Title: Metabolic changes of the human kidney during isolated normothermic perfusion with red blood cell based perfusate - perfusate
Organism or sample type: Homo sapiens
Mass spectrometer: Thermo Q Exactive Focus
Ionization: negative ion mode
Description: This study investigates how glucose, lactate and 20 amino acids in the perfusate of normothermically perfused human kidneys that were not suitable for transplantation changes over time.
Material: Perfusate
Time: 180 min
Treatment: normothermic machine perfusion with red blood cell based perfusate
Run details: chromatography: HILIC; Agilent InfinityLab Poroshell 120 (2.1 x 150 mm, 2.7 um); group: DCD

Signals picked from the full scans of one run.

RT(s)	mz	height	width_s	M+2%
756	542.832	9.2e4	16	-
756	544.883	9.1e4	4	-
756	505.931	8.3e4	8	-
756	556.942	8.0e4	4	-
756	638.946	5.0e4	5	-
756	378.926	4.6e4	4	-
756	116.035	4.0e4	4	-
756	131.071	3.9e4	5	-
756	428.022	1.5e5	12	-
756	145.970	1.2e5	4	-
756	485.025	6.1e4	4	-
756	420.882	5.7e4	3	-
756	588.008	1.8e5	22	-
756	160.935	1.3e5	11	-
756	147.066	1.2e5	28	-
756	448.949	1.2e5	7	-
756	652.895	1.1e5	6	-
756	389.005	9.8e4	11	-
756	76.970	9.7e4	10	-
756	718.794	9.3e4	7	-
756	222.930	8.3e4	10	-
756	192.911	8.0e4	14	-
756	474.046	5.1e4	18	-
756	358.107	3.8e4	2	-
756	315.254	3.3e4	3	-
757	510.106	2.7e5	12	-
757	434.948	2.6e5	15	-
757	406.887	2.2e5	22	-
757	488.891	1.8e5	16	-
757	680.954	7.1e4	7	-
757	455.013	6.8e4	7	-
757	444.901	6.3e4	3	-
757	140.138	6.3e4	4	-
757	119.000	6.0e4	14	-
757	113.993	5.0e4	6	-
757	96.976	1.6e5	9	-
757	373.010	1.6e5	14	-
757	127.996	1.1e5	18	-
757	302.927	9.2e4	17	-
757	157.087	9.1e4	16	-
757	362.897	8.6e4	13	-
757	392.937	7.5e4	17	-
757	241.217	7.5e4	5	-
757	188.059	6.2e4	2	-
757	436.927	8.7e4	8	-
757	287.977	8.6e4	13	-
757	575.996	8.5e4	10	-
757	552.035	6.7e4	9	-
757	738.995	6.5e4	3	-
757	534.835	4.0e4	1	-
757	311.168	3.6e4	3	-
758	82.003	2.0e5	5	-
758	506.006	1.7e5	22	-
758	265.016	1.4e5	11	-
758	330.963	1.3e5	15	-
758	396.910	7.6e4	4	-
758	624.834	7.4e4	11	-
758	630.913	7.2e4	6	-
758	272.958	4.9e4	6	-
758	658.973	3.9e4	3	-
758	516.951	1.5e5	13	-
758	157.005	8.9e4	7	-
758	386.885	8.7e4	18	-
758	332.909	7.3e4	1	-
758	76.979	6.5e4	5	-
758	288.082	3.8e4	3	-
758	240.992	3.7e4	2	-
758	710.936	1.0e5	10	-
758	477.970	5.3e4	3	-
759	80.012	2.4e5	34	-
759	128.004	1.5e5	21	-
759	171.027	1.2e5	23	-
759	196.864	9.0e4	11	-
759	237.035	8.2e4	9	-
759	278.817	5.7e4	14	-
759	118.969	4.3e4	7	-
759	111.000	3.8e4	3	-
759	140.981	1.3e5	4	-
759	223.109	8.6e4	8	-
759	418.893	5.2e4	10	-
759	206.950	4.6e4	19	-
760	412.966	1.4e5	15	-
760	430.098	1.2e5	16	-
760	493.993	1.0e5	12	-
760	370.077	1.0e5	4	-
760	478.840	8.2e4	5	-
760	272.883	5.6e4	5	-
760	222.933	5.3e4	5	-
760	241.217	4.8e4	11	-
760	624.834	4.6e4	2	-
760	116.072	6.9e4	10	-
760	97.026	6.8e4	4	-
760	444.900	5.7e4	4	-
760	254.961	3.6e4	2	-
760	369.980	8.8e4	15	-
760	434.919	7.4e4	3	-
760	164.011	6.4e4	4	-
760	293.926	4.8e4	4	-
761	362.923	2.7e5	24	-
761	342.895	1.2e5	3	-
761	510.872	9.5e4	3	-
761	219.175	9.0e4	14	-
761	390.063	8.5e4	16	-
761	340.989	8.0e4	19	-
761	474.941	6.5e4	8	-
761	452.064	6.4e4	21	-
761	485.003	5.3e4	3	-
761	466.934	5.2e4	4	-
761	706.836	5.0e4	2	-
761	302.947	4.3e4	6	-
761	451.086	1.4e5	16	-
761	205.974	1.0e5	7	-
761	287.077	8.3e4	2	-
761	428.932	7.8e4	2	-
761	500.874	4.8e4	2	-
761	337.235	4.5e4	3	-
761	514.844	4.3e4	4	-
761	534.834	4.2e4	3	-
761	452.903	3.2e4	4	-
761	131.071	3.1e4	4	-
761	429.105	2.4e5	26	-
761	310.934	1.7e5	13	-
761	248.960	1.5e5	10	-
761	356.918	1.0e5	10	-
761	244.962	7.4e4	9	-
761	217.003	7.1e4	8	-
762	171.139	1.2e5	71	-
762	224.096	6.8e4	4	-
762	143.071	5.5e4	2	-
762	544.812	4.7e4	3	-
762	141.052	1.5e5	8	-
762	159.077	1.0e5	33	-
762	134.973	9.8e4	4	-
762	272.922	7.3e4	8	-
762	113.024	3.5e4	3	-
762	174.895	2.5e5	11	-
762	330.989	1.1e5	19	-
762	408.867	7.2e4	4	-
762	272.063	4.3e4	2	-
763	141.059	1.4e5	5	-
763	143.999	1.1e5	5	-
763	134.865	5.6e4	5	-
763	201.025	4.3e4	5	-
763	248.986	2.2e5	32	-
763	164.978	1.6e5	20	-
763	440.898	5.1e4	2	-
763	396.911	4.1e4	2	-
763	135.045	4.1e4	3	-
764	141.055	6.0e4	3	-
764	190.955	5.2e4	6	-
764	480.903	4.3e4	4	-
764	412.992	4.1e4	4	-
764	227.101	3.2e4	2	-
764	173.957	5.6e4	6	-
764	193.911	4.8e4	4	-
764	280.921	2.6e5	37	-
764	446.880	1.1e5	2	-
764	293.176	4.1e4	13	-
764	306.875	2.9e4	3	-
765	175.020	2.3e5	9	-
765	82.003	1.4e5	3	-
765	196.865	8.5e4	9	-
765	136.991	3.8e4	3	-
765	140.981	1.2e5	5	-
765	287.077	8.5e4	3	-
765	197.014	7.9e4	4	-
765	336.890	7.8e4	10	-
765	134.865	6.1e4	9	-
765	254.371	6.1e4	9	-
766	248.057	6.7e4	13	-
766	430.849	6.4e4	13	-
766	175.005	4.9e4	5	-
766	534.066	4.7e4	7	-
766	466.908	3.4e4	4	-
766	274.916	2.0e5	34	-
766	157.994	7.2e4	3	-
766	177.983	6.4e4	13	-
766	79.957	2.9e4	13	-
766	228.931	2.3e5	21	-
766	329.030	6.9e4	12	-
766	386.910	3.8e4	6	-
766	414.087	3.5e4	4	-
766	451.888	3.2e4	3	-
767	142.065	3.7e4	10	-
767	188.939	2.7e5	21	-
767	426.960	3.1e4	3	-
767	364.877	1.1e5	20	-
767	392.042	7.5e4	16	-
767	201.412	6.8e4	6	-
767	119.070	5.5e4	12	-
768	198.965	1.6e5	22	-
768	294.903	9.1e4	9	-
768	364.903	3.8e4	10	-
768	274.887	3.5e4	3	-
768	113.024	3.1e4	4	-
768	480.903	3.0e4	2	-
768	138.936	3.0e4	2	-
768	182.988	1.7e5	34	-
768	143.999	7.2e4	6	-
768	138.999	5.6e4	5	-
768	681.968	4.1e4	15	-
768	98.980	4.0e4	17	-
768	221.104	3.6e4	6	-
768	486.021	3.1e4	4	-
768	194.410	9.4e4	4	-
768	164.011	6.0e4	16	-
768	396.911	3.9e4	5	-
768	116.962	3.2e4	3	-
769	158.969	4.7e4	3	-
769	248.973	3.2e4	4	-
769	98.967	5.7e4	12	-
769	354.891	4.0e4	7	-
769	118.927	3.3e4	5	-
769	122.967	3.0e4	4	-
770	132.868	9.3e4	44	-
770	287.396	6.7e4	7	-
770	174.907	5.3e4	9	-
770	147.049	4.8e4	12	-
770	418.893	2.9e4	2	-
770	174.893	2.5e5	3	-
770	196.864	8.0e4	12	-
770	165.951	5.5e4	17	-
770	143.071	4.8e4	2	-
770	428.822	3.6e4	2	-
770	190.955	3.5e4	4	-
770	485.026	6.7e4	6	-
770	293.926	4.8e4	3	-
770	116.035	4.6e4	18	-
770	265.147	4.4e4	8	-
770	104.035	3.0e4	1	-
770	252.943	3.0e4	3	-
771	149.108	4.5e4	3	-
771	140.981	8.3e4	3	-
771	192.911	3.5e4	2	-
771	214.910	4.2e4	30	-
772	274.887	4.2e4	7	-
772	210.088	4.3e4	3	-
772	156.893	4.3e4	10	-
772	250.939	3.7e4	4	-
772	76.979	3.0e4	2	-
773	175.005	5.2e4	6	-
773	111.020	4.7e4	146	-
773	115.007	2.4e5	5	-
773	157.994	5.5e4	8	-
773	123.988	3.4e4	3	-
773	96.986	3.2e4	5	-
773	286.907	3.1e4	4	-
773	123.902	1.1e5	239	-
773	172.088	3.6e4	2	-
773	143.991	3.2e4	7	-
774	145.051	3.9e4	6	-
774	243.135	3.8e4	9	-
774	325.183	3.0e4	2	-
774	476.024	3.0e4	2	-
774	114.056	2.9e4	5	-
774	370.060	1.8e5	32	-
774	254.961	4.2e4	10	-
774	158.127	4.1e4	6	-
774	138.936	3.4e4	4	-
774	256.905	3.9e4	11	-
774	253.217	3.7e4	31	-
774	145.077	3.3e4	10	-
774	304.078	3.2e4	5	-
775	174.040	4.3e4	9	-
775	125.900	4.0e4	7	-
775	188.966	3.0e4	4	-
775	117.019	9.5e4	62	-
775	138.999	3.0e4	11	-
776	162.041	1.0e5	7	-
776	158.970	4.9e4	42	-
776	151.040	3.4e4	17	-
776	149.108	3.4e4	11	-
776	131.071	4.9e4	37	-
776	132.030	4.2e4	8	-
776	178.979	3.0e4	2	-
776	133.014	1.8e5	14	-
776	177.040	1.7e5	15	-
776	570.848	1.7e5	39	-
776	205.071	6.3e4	10	-
776	115.003	5.9e4	24	-
776	232.915	5.4e4	30	-
776	192.911	4.2e4	4	-
777	141.063	2.6e5	7	-
777	239.016	1.8e5	5	-
777	308.060	1.5e5	31	-
777	281.248	5.5e4	3	-
777	166.957	3.8e4	8	-
777	308.900	3.4e4	20	-
777	184.968	3.1e4	2	-
777	161.045	2.4e5	17	-
777	157.050	1.4e5	27	-
777	133.077	9.5e4	141	-
777	187.072	4.9e4	7	-
777	343.821	4.4e4	4	-
777	135.030	3.8e4	6	-
777	439.106	3.1e4	2	-
777	247.990	2.1e5	4	-
777	229.119	1.1e5	14	-
777	189.077	8.9e4	7	-
777	235.953	8.2e4	4	-
777	176.064	7.1e4	11	-
777	150.002	3.0e4	22	-
778	163.024	1.0e5	11	-
778	158.046	7.9e4	25	-
778	172.901	7.7e4	79	-
778	315.041	2.0e5	12	-
778	134.973	1.4e5	32	-
778	191.055	6.7e4	12	-
778	161.108	4.0e4	25	-
778	159.030	3.1e4	7	-
778	146.025	3.9e4	11	-
778	344.319	3.8e4	15	-
778	175.024	3.4e4	7	-
779	147.066	5.7e4	33	-
779	153.992	3.3e4	28	-
779	210.088	2.9e4	4	-
779	149.009	6.5e4	12	-
779	353.010	3.9e4	8	-
779	111.009	8.7e4	7	-
779	190.035	7.4e4	11	-
779	290.077	3.6e4	4	-
780	123.021	9.2e4	11	-
780	174.893	2.3e5	1	-
780	466.014	1.4e5	31	-
780	94.990	8.8e4	281	-
780	316.044	2.9e4	7	-
780	174.908	6.2e4	4	-
780	270.061	5.8e4	9	-
780	202.035	4.4e4	24	-
780	76.979	4.3e4	3	-
780	140.981	3.6e4	7	-
780	147.946	3.4e4	18	-
781	78.959	2.7e5	4	-
781	103.003	7.2e4	21	-
781	205.035	1.4e5	14	-
781	140.987	6.1e4	8	-
781	293.088	4.1e4	7	-
781	307.876	3.7e4	6	-
781	151.061	3.0e4	7	-
781	174.012	6.6e4	331	-
781	199.957	3.1e4	3	-
782	141.062	1.7e5	3	-
782	343.994	5.7e4	7	-
782	119.070	5.3e4	5	-
782	189.040	3.4e4	9	-
782	201.123	2.9e4	41	-
782	289.075	2.3e5	12	-
782	292.086	2.0e5	9	-
782	221.066	3.3e4	12	-
783	80.975	2.3e5	106	-
783	159.077	3.1e4	1	-
783	129.019	2.7e5	374	-
783	293.926	3.8e4	7	-
783	156.893	4.7e4	16	-
783	76.979	3.8e4	7	-
784	141.060	1.1e5	4	-
784	605.955	4.1e4	21	-
784	659.986	4.0e4	7	-
784	388.876	7.7e4	46	-
784	185.154	3.9e4	12	-
785	125.900	4.2e4	5	-
785	548.866	2.3e5	58	-
785	111.009	8.6e4	65	-
785	193.023	6.6e4	15	-
785	207.014	4.4e4	28	-
785	197.012	3.5e4	9	-
785	169.086	3.3e4	57	-
786	209.030	5.1e4	17	-
786	178.963	3.4e4	4	-
786	85.029	7.3e4	27	-
787	140.972	1.3e5	10	-
787	174.906	5.7e4	10	-
789	125.900	4.0e4	6	-
789	272.933	1.3e5	68	-
789	746.808	3.6e4	15	-
789	76.978	3.3e4	2	-
790	174.908	6.0e4	5	-
790	175.006	4.8e4	5	-
790	76.979	4.0e4	6	-
791	151.061	3.1e4	8	-
791	159.078	3.0e4	7	-
792	287.081	2.4e5	31	-
793	154.965	3.7e4	23	-
793	172.088	3.7e4	29	-
794	103.003	7.1e4	56	-
794	111.947	3.3e4	37	-
794	210.088	3.0e4	6	-
794	98.972	3.3e4	11	-
795	125.900	3.6e4	3	-
795	128.951	3.2e4	24	-
795	199.414	3.2e4	5	-
796	175.005	5.4e4	17	-
796	464.036	1.5e5	363	-
796	467.047	8.0e4	32	-
796	140.986	6.2e4	21	-
796	141.063	5.9e4	2	-
796	113.024	3.4e4	3	-
796	182.997	3.2e4	4	-
797	115.007	2.7e5	18	-
797	174.893	2.4e5	2	-
